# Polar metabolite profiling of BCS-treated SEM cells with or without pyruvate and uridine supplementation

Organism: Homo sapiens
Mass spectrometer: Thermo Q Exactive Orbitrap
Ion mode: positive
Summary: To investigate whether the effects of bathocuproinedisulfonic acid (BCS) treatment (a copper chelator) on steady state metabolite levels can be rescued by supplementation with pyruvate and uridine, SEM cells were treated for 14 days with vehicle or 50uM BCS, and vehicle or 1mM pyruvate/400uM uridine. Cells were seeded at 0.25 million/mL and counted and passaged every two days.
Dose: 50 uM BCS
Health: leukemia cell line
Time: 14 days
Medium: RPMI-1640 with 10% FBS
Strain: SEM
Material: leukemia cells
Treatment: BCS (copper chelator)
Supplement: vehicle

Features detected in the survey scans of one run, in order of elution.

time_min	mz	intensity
18.66	180.871	1.6e5
18.66	356.776	1.2e5
18.66	138.919	1.1e5
18.66	476.716	9.1e4
18.66	622.720	6.8e4
18.66	213.159	5.6e4
18.66	338.829	5.0e4
18.66	462.766	4.7e4
18.68	436.723	1.3e5
18.68	239.148	1.1e5
18.68	205.085	1.1e5
18.68	199.169	1.0e5
18.68	429.237	5.6e4
18.68	760.628	4.5e4
18.71	232.841	3.5e5
18.71	276.830	2.9e5
18.71	414.741	1.3e5
18.71	234.839	1.1e5
18.71	150.026	8.9e4
18.71	176.867	8.8e4
18.71	498.724	8.6e4
18.71	278.828	8.5e4
18.71	660.678	7.6e4
18.71	378.783	7.0e4
18.71	574.634	6.2e4
18.71	492.690	6.2e4
18.71	514.698	5.5e4
18.71	662.676	4.6e4
18.71	500.722	4.1e4
18.74	314.786	5.3e5
18.74	316.783	1.9e5
18.74	376.785	1.7e5
18.74	370.751	1.6e5
18.74	476.742	8.4e4
18.74	598.679	7.2e4
18.74	536.681	5.4e4
18.74	452.697	5.4e4
18.74	416.739	5.3e4
18.74	254.864	4.9e4
18.74	562.720	4.8e4
18.74	478.740	4.3e4
18.76	173.080	1.0e5
18.76	372.749	7.6e4
18.76	172.919	7.0e4
18.76	638.695	6.5e4
18.76	576.696	5.9e4
18.76	698.630	4.5e4
18.76	798.587	4.5e4
18.79	172.133	1.1e5
18.81	250.050	1.7e5
18.84	160.133	4.0e4
18.87	266.865	5.8e5
18.87	146.925	4.1e5
18.87	306.856	2.7e5
18.87	268.863	8.1e4
18.87	132.102	5.0e4
18.87	148.096	4.3e4
18.87	324.828	4.3e4
18.92	393.288	5.1e4
18.94	218.110	6.2e4
19.00	144.982	3.9e5
19.00	343.142	4.8e4
19.07	388.802	8.3e4
19.07	428.794	5.6e4
19.07	510.740	4.4e4
19.10	306.857	1.8e5
19.10	372.827	9.0e4
19.13	250.891	2.5e5
19.13	412.820	5.0e4
19.13	334.872	4.4e4
19.13	494.766	4.1e4
19.15	184.919	1.8e5
19.15	290.883	1.6e5
19.15	396.846	5.1e4
19.21	250.987	5.4e4
19.23	226.180	1.3e5
19.23	312.899	4.7e4
19.28	146.980	1.3e5
19.28	158.165	8.4e4
19.34	228.195	1.7e5
19.39	244.190	9.3e4
19.44	163.075	1.0e5
19.47	190.107	4.8e4
19.49	170.117	4.4e4
19.52	140.971	7.4e4
19.54	234.917	4.2e5
19.54	274.910	3.2e5
19.54	168.946	2.6e5
19.54	151.096	2.1e5
19.54	340.880	1.4e5
19.54	446.844	8.3e4
19.54	130.050	7.3e4
19.54	462.818	4.5e4
19.54	318.898	4.3e4
19.54	180.964	4.2e4
19.57	241.154	5.2e4
19.60	120.023	5.3e4
19.62	177.054	5.4e4
19.65	390.875	4.5e4
19.65	378.871	4.5e4
19.67	304.247	7.1e4
19.67	97.991	6.2e4
19.70	362.896	5.5e4
19.73	135.101	5.0e5
19.73	193.143	8.3e4
19.73	202.921	6.4e4
19.73	212.212	5.9e4
19.73	237.169	5.9e4
19.73	273.959	5.7e4
19.73	153.091	5.6e4
19.73	73.065	5.2e4
19.73	239.127	5.1e4
19.73	169.085	4.3e4
19.73	130.086	4.2e4
19.75	164.067	1.3e5
19.75	125.107	1.1e5
19.75	104.070	9.7e4
19.75	274.943	4.7e4
19.75	138.055	4.6e4
19.75	80.049	4.5e4
19.78	239.138	2.1e5
19.78	161.050	1.3e5
19.78	143.154	1.0e5
19.78	144.138	8.2e4
19.78	100.112	7.4e4
19.80	123.040	1.6e5
19.80	218.948	7.5e4
19.80	107.070	4.9e4
19.83	143.039	2.3e5
19.83	136.021	1.5e5
19.83	198.000	7.6e4
19.83	438.838	4.5e4
19.86	296.924	1.3e5
19.86	119.039	6.3e4
19.88	197.016	1.2e5
19.88	184.180	1.0e5
19.88	274.993	5.7e4
19.88	221.016	4.7e4
19.88	186.196	4.6e4
19.88	182.165	4.6e4
19.88	139.050	4.1e4
19.91	149.023	6.4e5
19.91	139.123	4.4e5
19.91	234.076	6.6e4
19.91	168.123	5.7e4
19.91	233.967	5.5e4
19.91	219.982	4.4e4
19.91	315.969	4.1e4
19.93	139.018	8.4e4
19.93	375.935	5.6e4
19.93	452.879	4.2e4
19.96	186.944	6.5e4
28.08	1000.781	4.8e4
